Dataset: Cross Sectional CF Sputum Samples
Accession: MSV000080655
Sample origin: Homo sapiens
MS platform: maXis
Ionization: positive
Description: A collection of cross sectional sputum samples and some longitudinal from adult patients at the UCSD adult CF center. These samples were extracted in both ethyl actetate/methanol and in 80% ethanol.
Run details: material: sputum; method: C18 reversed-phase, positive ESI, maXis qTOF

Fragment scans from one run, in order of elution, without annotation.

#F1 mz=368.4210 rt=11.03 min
88.0556 12
102.0760 15
103.9901 9
165.1131 16
176.0486 13
193.0702 11
197.1048 11
225.8754 10
240.0841 9
324.3182 22
338.1212 8
364.9757 15
366.4051 9
368.4221 100

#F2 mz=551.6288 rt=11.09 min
134.0043 22
134.9888 22
158.9508 21
216.9105 25
219.1257 24
233.1602 22
296.9056 24
297.0153 23
327.2132 21
492.5505 22
493.2125 20
511.0256 22
549.3531 22
551.6249 100

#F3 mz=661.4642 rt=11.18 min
191.9689 15
197.0744 24
199.9839 14
202.0556 16
216.9151 34
219.1284 14
337.0864 15
439.2197 17
549.3378 21
550.3495 26
613.5733 16
658.5073 14
659.4573 16
661.4625 100

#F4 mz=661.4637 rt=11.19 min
87.0285 10
115.0827 10
124.0690 21
176.0568 9
211.1942 9
225.0670 14
227.0686 12
377.1829 9
437.2111 16
489.3139 13
549.3406 23
550.3365 14
601.4395 12
661.4633 100

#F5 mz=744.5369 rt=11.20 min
48.0337 21
117.0749 20
184.0597 33
233.0146 26
233.0723 37
246.9426 20
251.0845 48
269.0926 100
308.1422 24
308.2789 21
309.1487 26
382.2303 31
742.5151 30
744.5399 69

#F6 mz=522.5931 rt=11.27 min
103.9869 9
158.0522 8
162.9840 8
176.0534 9
198.9788 8
210.1352 10
228.9598 9
242.8391 8
254.2847 9
282.2998 15
283.3149 8
519.3369 8
519.3776 8
522.5922 100

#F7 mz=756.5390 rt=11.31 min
119.9950 13
132.9731 13
184.0626 53
216.9108 40
218.9128 13
292.1501 13
315.1409 13
320.1429 25
320.9160 17
584.4575 13
645.4283 13
687.0209 14
696.5153 25
756.5339 100

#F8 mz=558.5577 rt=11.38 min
104.0399 12
118.0799 12
208.8850 13
210.0350 14
219.0205 12
220.9548 13
226.9452 62
269.9486 13
329.1563 11
352.8941 21
352.9632 15
391.1089 13
525.1945 12
558.5614 100

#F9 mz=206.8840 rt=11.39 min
80.9274 13
84.0278 19
124.0711 49
135.0748 14
147.0728 20
148.0723 15
149.0586 12
149.0783 13
150.0525 100
163.0858 11
165.1045 31
174.0968 14
190.0902 12
205.1342 11

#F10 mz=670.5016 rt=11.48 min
105.0135 15
134.9868 26
189.1620 18
202.1184 22
216.9138 15
239.0809 28
308.2633 15
309.2716 16
313.2982 15
357.1525 18
418.8768 17
485.3469 15
558.3722 21
670.4985 100

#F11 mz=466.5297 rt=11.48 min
80.9291 17
90.9587 15
127.0007 12
134.9882 16
137.0831 17
147.9999 12
154.9981 14
167.0320 14
171.0904 12
242.2885 15
255.2213 12
270.3127 12
349.2619 15
466.5317 100

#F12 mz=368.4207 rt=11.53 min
87.9567 13
132.0440 12
132.9686 14
134.1058 12
135.0307 10
147.9926 12
226.1174 12
231.1222 15
231.1494 14
268.1125 13
270.8243 10
324.3513 11
366.1500 12
368.4195 100

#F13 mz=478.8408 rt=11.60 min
47.0218 34
153.0877 33
162.0373 32
188.1128 40
211.1448 35
226.2402 35
254.2753 100
258.0963 37
258.2675 42
323.1377 32
358.3696 33
408.4503 31
464.5133 43
477.3029 36

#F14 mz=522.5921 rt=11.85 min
82.9264 14
124.0708 13
138.1460 14
176.0613 14
209.1100 14
226.9387 13
254.2819 13
268.2578 13
268.3229 14
282.3079 17
298.3462 13
382.3265 12
478.5107 13
522.5911 100

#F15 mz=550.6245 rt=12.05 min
90.9584 33
146.9972 28
160.9899 14
165.0079 18
184.8767 16
190.8962 15
216.9110 14
276.2850 16
282.2716 14
296.2857 15
298.3493 17
307.1314 14
319.1515 14
550.6225 100

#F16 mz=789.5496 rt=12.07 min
120.9531 12
149.9776 13
158.9535 13
161.9073 15
184.0626 37
185.0691 14
226.9412 19
294.9226 13
297.0912 13
299.0981 19
378.8067 18
414.8867 22
517.8890 13
789.5518 100

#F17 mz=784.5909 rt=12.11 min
184.0622 87
189.0783 20
216.9181 23
217.0763 30
235.0895 23
250.9825 19
279.0794 74
280.0805 30
297.0883 100
298.0953 17
298.1227 21
353.1529 40
483.3026 17
577.5115 22

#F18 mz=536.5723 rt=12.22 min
107.9552 10
116.9800 7
158.9555 7
162.0304 9
206.8852 7
282.2723 37
282.3091 12
283.2715 14
284.2885 17
285.2988 9
288.8692 7
492.5523 10
534.5522 9
536.5704 100

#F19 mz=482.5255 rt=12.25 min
101.0437 9
103.9921 9
176.0542 15
249.0994 11
254.2735 35
255.2793 12
258.2725 12
259.3083 9
282.3183 12
464.5140 22
465.5163 14
466.5115 9
480.5462 12
482.5248 100

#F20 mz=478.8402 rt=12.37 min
80.9289 34
82.9284 38
98.0778 38
113.1160 35
145.0874 34
171.9543 37
172.9752 38
179.0786 38
254.2737 100
254.3014 36
258.2734 50
337.1558 38
345.2231 39
371.1338 44

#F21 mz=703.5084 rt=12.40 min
162.9940 11
199.0769 11
226.9403 30
233.0128 17
253.0687 18
258.1508 12
265.2484 12
351.9374 14
396.9160 12
402.8192 14
429.8588 14
430.9090 12
565.1782 13
703.5084 100

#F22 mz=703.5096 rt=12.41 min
176.9221 12
177.0544 11
202.1630 12
216.9126 25
219.1608 11
226.9350 14
253.0664 11
263.9478 11
299.0638 12
327.1274 10
369.8633 11
473.1818 11
591.3849 28
703.5111 100

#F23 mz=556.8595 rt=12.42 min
87.0237 34
90.9552 57
142.9614 36
146.9932 37
158.9491 67
204.0471 34
216.9110 45
226.9393 100
288.0726 34
335.9995 34
354.2046 36
359.0964 33
401.1688 34
541.4711 36

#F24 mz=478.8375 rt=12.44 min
132.8996 61
147.0072 50
158.9558 49
184.8768 62
207.2146 45
216.9083 62
230.2370 60
245.1495 47
251.2379 45
254.2756 100
267.0128 56
344.2121 47
464.5226 74
476.4702 67

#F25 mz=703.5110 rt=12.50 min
147.0096 6
216.9125 6
226.9409 6
236.0531 5
254.0704 4
271.1217 5
290.1687 4
434.2829 4
479.2618 6
591.3869 19
591.4655 5
592.3933 6
619.9377 5
703.5093 100

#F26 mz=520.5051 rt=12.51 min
90.9617 18
96.0603 18
217.0413 16
225.0361 17
234.8816 19
252.2542 28
254.9953 17
264.2605 100
265.2597 18
299.2121 19
355.1710 17
369.1530 17
518.2186 16
518.5717 23

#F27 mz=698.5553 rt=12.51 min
163.0604 16
181.0398 40
181.0707 9
209.0718 36
210.0737 14
235.0519 30
253.0617 100
254.0675 20
271.0756 10
309.1287 15
327.1349 11
560.5001 52
560.5802 11
561.4998 38

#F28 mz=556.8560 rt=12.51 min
147.0024 100
158.9508 40
176.0506 48
181.0717 43
183.9347 43
206.8852 48
216.9132 87
217.0706 50
218.9110 66
226.9390 87
234.8816 39
272.2686 55
370.1927 45
508.5346 62

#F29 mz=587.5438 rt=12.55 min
89.0395 23
119.9839 17
158.9498 19
176.0524 18
214.0902 18
217.9412 18
231.0491 19
252.0577 19
291.9151 17
314.9040 21
317.2012 20
436.9356 17
441.1510 18
587.5456 100

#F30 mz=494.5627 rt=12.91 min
103.9951 15
147.9949 19
162.0388 32
176.0566 17
180.1046 17
202.9811 16
216.9155 27
301.2065 16
307.0447 15
308.1011 16
365.1573 19
384.3984 22
447.2266 17
494.5636 100
